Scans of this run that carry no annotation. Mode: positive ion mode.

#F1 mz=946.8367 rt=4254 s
549.6748(60)
577.6323(30)
608.8505(26)
626.7749(27)
645.7571(36)
648.7904(28)
691.8751(36)
861.0072(24)
883.2075(22)
887.0654(24)
888.6476(26)
916.1241(24)
930.0453(100)
931.0929(48)

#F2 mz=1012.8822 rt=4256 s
577.6437(8)
670.4609(8)
742.8593(7)
804.8818(7)
818.1981(9)
835.9584(8)
861.0609(7)
915.7297(7)
955.1270(12)
958.2089(7)
993.9867(6)
995.1735(100)
996.3210(14)
997.4301(7)

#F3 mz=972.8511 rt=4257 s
389.2267(13)
575.7241(18)
576.6454(23)
689.7944(11)
868.9144(16)
914.0048(30)
914.9985(19)
929.0975(15)
930.9894(16)
938.1332(25)
939.0892(24)
955.2440(48)
956.1583(100)
957.0256(55)

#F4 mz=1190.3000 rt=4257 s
296.3309(3)
580.6376(51)
581.6406(96)
582.6442(46)
608.6683(43)
609.6722(100)
610.6755(55)

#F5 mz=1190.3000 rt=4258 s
580.7847(48)
581.7634(93)
582.7443(45)
608.7725(46)
609.7778(100)
610.7799(51)

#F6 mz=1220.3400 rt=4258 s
297.3338(2)
608.6689(15)
609.6718(59)
610.6749(100)
611.6785(65)
612.6810(16)

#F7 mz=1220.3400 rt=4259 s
608.8204(16)
609.8100(64)
610.8051(100)
611.7832(65)
612.7769(16)

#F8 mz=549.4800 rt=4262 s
123.0730(3)
135.0457(6)
137.1479(3)
149.0984(3)
211.1906(6)
219.1683(7)
237.1867(21)
239.2019(12)
265.2783(13)
285.2692(5)
311.2834(5)
313.3137(100)
321.1782(4)
475.5812(3)

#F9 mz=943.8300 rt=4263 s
575.5378(85)
577.6388(86)
578.6816(42)
601.5654(39)
603.7139(48)
660.6703(99)
661.7311(56)
662.7958(36)
686.7485(65)
688.7507(36)
689.7720(47)
883.9862(41)
884.8857(64)
926.1085(100)

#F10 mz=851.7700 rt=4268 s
549.6296(17)
550.6191(44)
551.6099(72)
552.6227(76)
553.6348(49)
554.6519(34)
576.6552(35)
577.6335(72)
578.6581(100)
579.6711(87)
580.6520(81)
605.6926(13)
606.6755(19)
835.0228(32)

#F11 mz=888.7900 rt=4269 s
563.6274(5)
575.6431(10)
589.6436(100)
590.5338(2)
591.6560(14)
601.6392(10)
603.6432(47)
617.6550(9)
629.6944(3)
853.9415(2)
871.2563(3)
871.9305(29)

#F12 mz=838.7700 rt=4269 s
537.6135(29)
538.6309(74)
539.6158(70)
550.6313(18)
551.6173(25)
552.6409(19)
553.6315(23)
563.6368(20)
564.6186(76)
565.6300(100)
578.6601(51)
579.6357(62)
593.6505(19)
821.8866(25)

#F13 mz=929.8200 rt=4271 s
602.7190(7)
603.6198(13)
604.6448(15)
605.6475(12)
606.6153(8)
628.6719(17)
629.6470(32)
630.6370(32)
631.6653(12)
632.6841(10)
658.6881(5)
894.9514(11)
912.0017(23)
912.9437(100)

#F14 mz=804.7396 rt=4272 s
96.1277(5)
145.9242(5)
184.0726(100)
193.2447(5)
196.2474(6)
267.2675(29)
520.5645(6)
631.6426(6)
652.6136(6)
659.4142(6)
686.2079(5)
751.2707(6)
786.8304(15)

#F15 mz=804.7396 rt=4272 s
240.2553(14)
520.6553(23)
521.5254(20)
533.5599(12)
535.6934(17)
538.7146(34)
547.5693(31)
610.8625(17)
746.7863(10)
769.0043(9)
770.0593(11)
773.0851(9)
786.9360(100)
787.8263(30)

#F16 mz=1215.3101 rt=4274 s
589.9683(2)
606.7606(89)
607.7685(100)
608.8033(75)
609.7949(83)
610.7532(4)
638.6847(4)

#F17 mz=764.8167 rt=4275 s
495.5382(6)
496.6540(5)
508.5785(17)
521.6333(6)
535.5679(15)
536.6122(38)
564.7296(8)
608.8315(10)
623.5713(4)
689.9830(5)
711.9457(14)
729.8834(47)
746.7972(47)
747.8679(100)

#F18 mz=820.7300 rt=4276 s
521.5317(57)
523.5603(22)
547.5737(32)
549.5594(100)
550.5386(3)
551.5765(19)
575.5905(45)
577.6154(22)
603.6346(7)
802.7622(3)
803.8978(21)

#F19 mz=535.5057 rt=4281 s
121.1202(14)
123.0718(23)
135.1234(15)
137.1809(18)
219.2119(14)
225.2345(27)
237.2899(46)
281.2560(56)
282.3246(16)
289.3356(48)
295.2360(22)
307.3224(75)
516.7006(14)
517.5762(100)

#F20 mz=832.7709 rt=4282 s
115.9161(11)
127.9492(10)
184.0724(100)
191.1329(11)
267.2673(31)
320.6645(10)
337.0063(10)
399.8649(12)
422.8631(11)
541.5132(12)
569.5141(10)
606.6389(11)
747.0226(10)
814.8744(13)

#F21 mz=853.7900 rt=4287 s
551.6562(13)
552.6379(41)
553.6305(66)
554.6274(49)
577.6746(12)
578.6708(52)
579.6561(100)
580.6566(89)
581.7219(3)
597.5746(3)
607.6798(5)
608.6892(5)
836.0052(4)
836.9081(19)

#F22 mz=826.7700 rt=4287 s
523.5941(3)
524.5710(8)
525.5696(8)
551.5990(24)
552.6052(86)
553.5830(100)
580.6559(7)
581.6997(9)

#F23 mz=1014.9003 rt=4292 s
606.9434(19)
808.8984(24)
896.8197(23)
912.0317(32)
922.9934(28)
935.7697(28)
957.2235(50)
969.3241(19)
970.3953(45)
971.4850(43)
982.9177(28)
985.3304(33)
997.2445(69)
998.4673(100)

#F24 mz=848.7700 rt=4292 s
523.5947(3)
547.5853(5)
549.5805(100)
550.5331(3)
551.5827(18)
575.6102(62)
576.6725(3)
577.5815(81)
578.5615(2)
579.5894(5)
603.6224(25)
831.8424(21)

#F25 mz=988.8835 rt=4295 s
603.7294(21)
604.7701(23)
605.8276(28)
703.7925(19)
705.9407(29)
706.7168(29)
731.6533(16)
858.0571(20)
913.0767(18)
929.0306(31)
946.1035(19)
954.2506(28)
970.8888(91)
972.1307(100)

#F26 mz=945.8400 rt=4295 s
350.3907(21)
577.6243(100)
578.6868(42)
603.7312(45)
604.7191(11)
629.6470(17)
662.6575(44)
663.7976(31)
688.7651(49)
689.7284(24)
885.9869(20)
903.0568(13)
928.2035(24)
929.1097(13)

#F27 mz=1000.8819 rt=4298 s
527.6563(15)
575.6488(34)
603.6992(22)
605.6344(17)
634.6386(22)
684.8340(16)
701.7782(15)
913.1024(26)
925.8918(14)
940.9132(25)
943.3156(25)
982.4679(66)
983.2162(100)
984.1157(52)

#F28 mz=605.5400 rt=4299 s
135.0362(11)
247.2350(26)
248.2569(19)
265.2650(100)
266.2743(78)
267.2508(20)
293.3078(11)
321.2927(22)
322.3042(21)
339.3232(11)
340.3071(20)
341.3341(11)
530.6139(23)
531.5801(13)

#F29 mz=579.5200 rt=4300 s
135.0425(13)
239.2319(64)
240.2143(42)
247.2471(24)
248.2137(25)
265.2575(100)
266.2400(94)
267.2158(24)
313.3007(25)
314.2919(28)
321.2898(21)
322.3023(25)
342.3533(14)
504.5601(19)

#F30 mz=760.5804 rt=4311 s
184.0409(100)
184.8015(4)
504.5436(2)
702.8480(12)
703.8411(2)
724.8826(2)
741.9188(9)
742.9022(17)
743.9274(3)

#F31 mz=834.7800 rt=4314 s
535.5991(84)
537.5450(22)
549.6231(42)
550.5889(20)
561.6302(52)
563.7029(100)
566.7996(23)
575.6288(22)
576.6721(45)
577.7145(76)
578.7075(31)
589.7257(37)
817.0220(54)
817.8512(98)

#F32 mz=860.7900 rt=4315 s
95.0854(33)
115.0521(8)
119.0768(8)
123.1186(13)
146.1274(9)
184.0726(100)
189.1803(8)
192.2409(9)
286.8284(9)
561.4876(13)
591.2873(9)
737.6917(11)
759.8339(8)
842.8930(11)

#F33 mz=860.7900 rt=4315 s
561.5973(35)
563.5424(23)
575.6692(43)
576.5977(57)
577.5818(95)
578.5863(32)
589.7345(43)
591.6403(12)
601.6984(15)
602.7111(42)
603.7692(88)
604.6766(51)
842.9587(56)
844.0245(100)

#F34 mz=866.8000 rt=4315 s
552.6222(20)
564.6212(39)
565.6337(70)
566.6564(87)
567.6313(81)
577.6854(20)
578.6489(65)
579.6361(80)
580.6428(20)
591.6550(24)
592.6655(83)
593.6482(100)
607.6700(28)
849.9867(28)

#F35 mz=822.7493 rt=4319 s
521.6138(5)
523.5392(74)
549.5814(100)
550.6399(4)
551.5962(50)
577.6177(69)
579.6694(2)
804.9689(3)
805.8665(14)

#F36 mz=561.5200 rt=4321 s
121.0972(12)
123.0604(17)
135.0818(18)
137.0372(11)
149.0293(14)
163.0665(17)
165.0598(12)
191.1249(13)
205.2004(12)
237.2818(13)
279.3407(13)
289.2852(60)
307.2918(100)
543.6006(49)

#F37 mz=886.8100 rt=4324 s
564.6659(12)
565.6055(13)
587.6603(23)
589.6747(20)
601.6429(25)
602.6494(58)
603.6418(73)
604.6605(50)
605.6605(12)
628.7626(31)
629.6890(61)
630.7288(25)
868.8489(72)
869.9432(100)

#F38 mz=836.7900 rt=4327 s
536.7265(10)
537.6584(85)
538.6908(8)
539.7767(6)
549.7073(24)
551.6314(38)
562.9481(20)
563.6464(100)
565.5360(52)
577.6688(76)
591.7408(26)
777.8158(9)
819.0223(41)
820.0092(32)

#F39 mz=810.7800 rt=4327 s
184.1337(12)
523.6477(28)
537.6055(100)
538.5286(6)
551.6615(72)
565.7556(33)
679.8776(4)
712.7682(7)
751.6249(33)
752.8538(11)
754.9153(23)
766.8713(4)
792.9845(87)
793.9867(27)

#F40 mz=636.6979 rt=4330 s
618.8459(100)
619.8103(12)

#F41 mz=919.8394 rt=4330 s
591.7050(24)
592.6062(21)
603.7456(21)
604.6554(25)
605.7064(22)
606.6515(20)
617.6947(32)
618.7250(34)
620.7584(29)
646.7957(19)
863.9255(100)
901.1931(22)
901.9980(53)
903.0778(85)

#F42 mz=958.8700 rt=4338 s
603.6862(16)
604.6871(23)
605.6765(18)
630.7055(26)
631.7100(30)
632.7152(25)
633.7126(20)
657.7358(21)
658.7427(71)
659.7360(72)
660.7360(11)
924.0458(14)
941.1595(33)
942.0179(100)

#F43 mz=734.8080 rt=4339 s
169.1672(3)
183.2308(3)
184.0156(14)
197.1668(3)
300.3524(4)
356.3889(12)
370.4223(6)
715.9341(6)
717.0190(22)
717.8529(100)

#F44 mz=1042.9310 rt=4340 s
458.5213(7)
603.6111(11)
791.6942(11)
837.1470(8)
884.9978(8)
931.0402(8)
966.5598(18)
983.1984(22)
985.1151(12)
986.3711(11)
987.0632(11)
1007.6068(10)
1025.2836(100)
1026.1781(22)

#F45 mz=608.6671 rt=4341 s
296.3812(21)
352.4679(25)
590.8200(100)
591.8062(45)

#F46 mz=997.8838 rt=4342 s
121.9432(11)
155.9914(15)
178.8424(11)
212.8685(15)
258.9583(26)
398.4106(12)
416.3522(11)
493.2277(15)
602.0882(11)
607.0974(12)
718.6320(13)
745.5086(100)
746.5038(31)
792.2537(13)

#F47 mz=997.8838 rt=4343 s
582.5679(7)
604.7013(8)
678.2441(13)
745.7083(13)
746.6555(9)
827.8925(8)
843.5205(9)
938.3356(10)
940.1306(10)
962.1844(11)
966.1632(7)
980.0950(100)
981.0919(20)
981.8171(7)

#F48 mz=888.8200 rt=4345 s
563.6678(9)
564.7892(11)
589.6052(51)
591.6650(9)
603.6014(58)
604.6099(99)
605.6116(100)
606.6432(35)
615.7372(8)
617.7795(10)
631.7673(11)
632.7510(17)
871.0317(39)
871.9323(74)

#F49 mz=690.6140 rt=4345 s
111.1160(85)
113.9108(59)
184.0728(96)
195.0334(79)
352.0780(65)
356.3869(100)
440.7088(65)
512.7176(57)
551.8809(70)
553.5526(66)
592.7735(62)
677.7114(64)

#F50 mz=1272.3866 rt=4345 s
324.3613(11)
352.3925(10)
618.6894(8)
636.6998(100)

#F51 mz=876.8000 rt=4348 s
549.6274(3)
551.6316(3)
575.5974(7)
576.7340(3)
577.6355(100)
578.5203(3)
579.6276(4)
603.6481(44)
605.6494(8)
859.9059(15)

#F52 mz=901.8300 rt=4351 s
576.5868(11)
577.6249(25)
578.6680(28)
601.7162(31)
602.6995(66)
603.6604(21)
604.6677(39)
627.7534(6)
628.7080(9)
629.7273(8)
630.7360(19)
866.9146(13)
884.0621(15)
884.9763(100)

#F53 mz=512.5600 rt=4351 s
315.2957(2)
339.3776(4)
340.3848(3)
353.0925(2)
356.3877(19)
357.3908(90)
358.3940(100)
442.9445(2)

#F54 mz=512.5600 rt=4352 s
327.2502(3)
354.6918(2)
359.2321(100)
428.6746(2)
452.3896(3)
454.2618(5)
456.5598(4)
494.5612(33)
495.5046(19)

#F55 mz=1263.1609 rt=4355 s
534.5993(16)
562.8096(16)
681.6318(12)
702.7252(24)
713.7681(15)
790.5072(13)
895.9769(12)
1176.1415(17)
1206.5629(28)
1228.4102(20)
1234.3087(33)
1245.8396(26)
1246.6179(100)
1247.6746(29)

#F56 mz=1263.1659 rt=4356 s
408.4243(18)
652.7502(21)
666.7664(28)
702.8184(40)
926.0599(15)
935.8636(22)
1077.4552(19)
1203.4149(34)
1205.3138(24)
1219.5658(24)
1233.0365(76)
1234.2129(17)
1244.7305(16)
1245.4596(100)

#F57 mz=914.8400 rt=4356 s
591.7853(14)
605.7622(9)
615.7019(21)
629.7178(30)
630.6718(72)
631.6888(61)
632.8135(8)
655.7056(10)
656.7621(25)
657.7114(31)
879.6702(13)
896.0453(23)
897.0144(66)
897.9977(100)

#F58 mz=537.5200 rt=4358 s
99.1280(9)
113.1293(10)
127.1421(11)
137.0795(6)
169.1170(11)
263.3260(26)
281.3000(100)
282.3532(33)
297.3495(34)
407.4999(4)
504.1731(26)
520.2111(55)

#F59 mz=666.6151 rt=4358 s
369.4048(100)
610.4908(5)
647.9339(15)
648.8486(9)
649.7661(5)

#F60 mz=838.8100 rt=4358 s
523.5591(8)
537.5566(27)
538.6096(10)
539.7311(10)
551.6907(39)
564.6261(34)
565.6382(100)
566.6497(6)
579.7792(26)
761.6512(24)
782.9352(8)
791.7449(35)
820.9445(33)
821.9994(47)

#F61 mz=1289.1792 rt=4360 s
388.3069(49)
560.5895(15)
629.5875(23)
678.8721(12)
694.8154(10)
702.7177(18)
709.8125(6)
730.7612(24)
754.6915(26)
1049.0682(13)
1162.5334(32)
1253.3849(20)
1262.3051(16)
1271.6218(100)

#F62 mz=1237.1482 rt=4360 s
507.5550(17)
533.4580(10)
570.4976(23)
638.7537(9)
650.7942(20)
652.6581(11)
1120.7277(12)
1152.8019(9)
1179.4744(24)
1193.6479(12)
1194.2861(22)
1201.5597(17)
1219.4215(100)
1220.2543(23)

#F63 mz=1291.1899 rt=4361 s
281.0417(19)
534.9670(23)
704.5543(19)
872.9071(23)
937.2213(23)
991.1470(28)
1069.3169(21)
1120.0441(32)
1217.9330(25)
1229.3180(36)
1239.3047(20)
1273.1481(31)
1283.1240(29)
1291.1932(100)

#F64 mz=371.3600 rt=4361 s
136.0081(50)
162.1009(64)
176.1574(51)
204.1068(64)
216.1376(47)
234.2604(51)
244.2109(100)
245.1963(93)
258.3163(63)
259.2234(76)
260.2846(65)
261.2404(71)
275.2433(54)
289.2851(65)

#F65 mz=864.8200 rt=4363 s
551.6534(10)
563.7770(43)
564.6594(32)
565.6749(100)
577.7275(32)
579.8116(11)
589.7070(9)
590.6581(37)
591.7175(79)
605.7073(14)
830.0424(7)
845.9590(6)
847.0558(13)
847.9467(54)

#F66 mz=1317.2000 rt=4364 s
587.6835(36)
688.7591(43)
730.7534(100)
742.9357(33)
899.1194(42)
972.0487(27)
979.5760(42)
1006.0367(32)
1104.0457(34)
1227.9523(36)
1233.1193(33)
1285.7101(35)
1298.4874(42)
1299.5892(71)

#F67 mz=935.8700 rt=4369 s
578.6503(34)
579.6506(54)
580.6387(32)
606.6822(59)
607.6570(80)
608.6799(51)
632.6970(30)
633.6912(64)
634.7161(99)
635.7169(100)
636.6981(80)
661.7300(59)
662.7244(59)
919.0186(68)

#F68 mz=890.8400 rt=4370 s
565.6975(14)
577.6012(19)
589.5428(14)
590.7006(14)
591.6469(100)
603.5984(26)
605.6712(22)
606.7183(22)
608.7062(12)
617.6190(21)
633.7141(11)
634.6779(14)
872.9803(18)
873.9596(63)

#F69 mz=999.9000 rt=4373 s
633.2274(10)
661.7949(10)
675.8389(14)
676.8529(13)
716.3643(11)
746.8007(13)
926.1857(13)
944.0636(14)
953.2842(45)
954.1985(13)
964.5968(14)
981.9648(100)
983.0928(79)
984.1021(41)

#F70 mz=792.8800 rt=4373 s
296.3304(4)
297.3339(4)
507.5683(2)
521.5839(3)
534.5967(11)
535.5993(34)
536.6031(21)
539.5939(3)
540.5974(2)
563.6303(2)
564.6337(2)
773.8645(9)
774.8684(13)
792.8785(100)

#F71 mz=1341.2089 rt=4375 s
731.8698(5)
737.7711(20)
755.9469(8)
762.9598(14)
765.9136(17)
776.0042(5)
781.2104(5)
782.0601(8)
791.1086(100)
1068.1222(6)
1176.0912(10)
1303.5192(5)
1304.5538(5)
1324.6389(11)

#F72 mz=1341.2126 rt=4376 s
344.9568(17)
681.6710(20)
712.7424(22)
736.6737(91)
737.9025(100)
738.7906(81)
764.7620(94)
779.6125(18)
781.1383(18)
1126.3622(15)
1278.4634(14)
1281.6438(15)
1297.5087(15)
1323.5541(28)

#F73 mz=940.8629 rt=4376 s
589.6217(31)
615.7546(5)
627.6827(4)
641.6459(20)
654.6573(6)
655.6958(12)
656.6827(9)
657.6758(11)
682.7198(4)
683.6650(10)
883.0613(4)
922.0653(9)
923.2760(25)
923.9900(100)

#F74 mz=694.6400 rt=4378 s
92.9971(9)
184.0732(12)
233.7738(10)
266.8051(10)
282.3163(40)
321.1981(11)
353.3997(20)
356.3873(92)
357.3910(100)
556.8668(12)

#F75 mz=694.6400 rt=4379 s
282.3504(11)
338.3186(22)
356.4381(88)
369.4265(63)
370.4185(100)
371.3655(61)
592.8832(7)
634.7430(17)
636.5953(10)
637.6281(8)
638.7744(14)
675.8676(75)
676.8715(75)
677.7708(82)

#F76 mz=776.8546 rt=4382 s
184.0926(3)
197.1286(2)
370.4048(8)
635.6234(4)
758.2955(6)
759.2061(26)
759.9404(100)

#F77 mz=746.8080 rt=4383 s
184.0237(45)
284.3123(4)
340.4098(11)
368.4360(5)
547.2625(3)
564.7485(19)
604.7197(4)
605.6226(100)
686.8741(6)
688.7418(6)
710.8215(5)
711.8556(8)
728.8157(53)
729.8680(46)

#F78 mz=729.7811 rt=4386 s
390.3099(25)
391.3409(24)
393.4605(9)
407.4818(6)
491.7178(7)
533.6379(6)
575.7794(6)
603.8004(6)
645.8517(7)
659.7538(8)
673.8228(9)
702.8938(7)
711.8344(100)
712.7955(8)

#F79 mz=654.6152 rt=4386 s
151.1114(4)
352.4215(5)
369.4247(25)
509.6035(4)
567.7578(6)
577.7803(4)
578.6816(5)
580.6776(5)
594.5233(9)
596.6101(11)
610.6067(5)
618.6859(8)
636.5563(100)
637.5446(32)

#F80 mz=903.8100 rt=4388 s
576.6599(4)
577.6844(4)
578.6836(8)
601.6460(4)
602.7135(8)
603.6909(54)
604.6616(100)
605.6682(6)
606.6753(7)
629.6682(4)
630.7020(10)
632.7838(5)
886.2522(7)
886.9893(30)

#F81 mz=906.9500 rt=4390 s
551.6437(6)
577.5825(14)
578.6168(5)
579.6139(18)
603.6033(5)
604.6642(11)
605.6561(100)
606.6442(26)
607.6395(56)
625.6185(6)
633.6823(33)
635.6720(12)
661.7333(8)
889.9491(16)

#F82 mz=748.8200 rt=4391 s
109.1010(3)
184.0728(45)
185.0764(5)
188.2011(2)
244.2626(5)
268.2997(4)
272.2940(15)
282.3137(3)
296.3300(4)
300.3250(16)
338.3770(3)
356.3878(10)
730.8204(4)
748.8246(100)

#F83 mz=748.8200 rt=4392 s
184.0590(25)
272.2944(15)
356.4037(31)
369.4467(6)
380.3663(8)
426.5102(15)
607.7052(20)
688.9453(8)
692.8953(5)
705.4221(10)
706.7616(5)
713.8062(8)
730.8369(90)
731.8633(100)

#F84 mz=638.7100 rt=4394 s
619.8955(100)
620.8638(23)

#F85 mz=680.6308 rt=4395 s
184.0736(13)
254.2836(9)
282.3151(20)
338.3777(26)
339.3798(41)
352.3897(9)
356.3884(69)
357.3911(78)
366.4088(15)
367.4129(13)
492.5496(100)
520.5814(38)
590.6569(41)
661.7413(16)

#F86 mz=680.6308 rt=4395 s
324.2133(11)
339.3929(39)
352.3127(10)
358.3807(11)
369.4348(70)
381.4215(15)
383.4645(20)
400.4229(20)
520.6784(65)
521.7357(29)
590.7286(62)
661.8575(35)
662.7791(100)
663.7377(36)

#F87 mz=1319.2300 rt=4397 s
694.7924(19)
732.6089(19)
734.6605(32)
758.6443(18)
964.9528(25)
998.6696(21)
1019.9254(20)
1136.7969(21)
1254.4476(39)
1259.4218(21)
1261.3553(21)
1264.9832(23)
1283.1791(29)
1301.4808(100)

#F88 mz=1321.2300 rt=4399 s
692.7366(20)
708.8571(40)
734.8672(43)
736.8083(100)
762.8887(17)
1070.2959(17)
1081.2693(10)
1261.2499(14)
1275.3940(14)
1277.1917(11)
1285.5558(14)
1286.8656(12)
1303.5350(65)
1304.3800(20)

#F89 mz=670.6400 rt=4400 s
369.4547(24)
370.4149(100)
371.4443(57)
429.1915(4)
482.3518(6)
552.6964(5)
553.7455(39)
558.5654(6)
595.9650(5)
610.5511(7)
612.5792(8)
652.1398(17)
652.8892(11)
653.7504(6)

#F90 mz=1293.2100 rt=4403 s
709.7706(24)
894.8070(18)
895.9601(16)
927.7294(14)
1039.9873(18)
1042.0320(100)
1081.8395(28)
1082.9929(14)
1083.9354(21)
1112.0740(16)
1134.3289(31)
1239.0740(30)
1262.4337(15)
1276.4501(26)

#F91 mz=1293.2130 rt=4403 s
450.4622(35)
652.7103(54)
680.6565(83)
706.6312(23)
714.9954(25)
732.8002(32)
829.8136(37)
1059.7511(40)
1082.0972(38)
1095.9647(41)
1130.1007(35)
1233.4438(27)
1274.6854(26)
1275.5651(100)

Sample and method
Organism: Homo sapiens
MS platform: LTQ Orbitrap Velos
This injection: treatment: icMERS-CoV infection; method: lipidomics LC-MS/MS positive mode, HSS T3 column, LTQ Orbitrap Velos; material: primary human airway epithelial cells; time: 24 h
Data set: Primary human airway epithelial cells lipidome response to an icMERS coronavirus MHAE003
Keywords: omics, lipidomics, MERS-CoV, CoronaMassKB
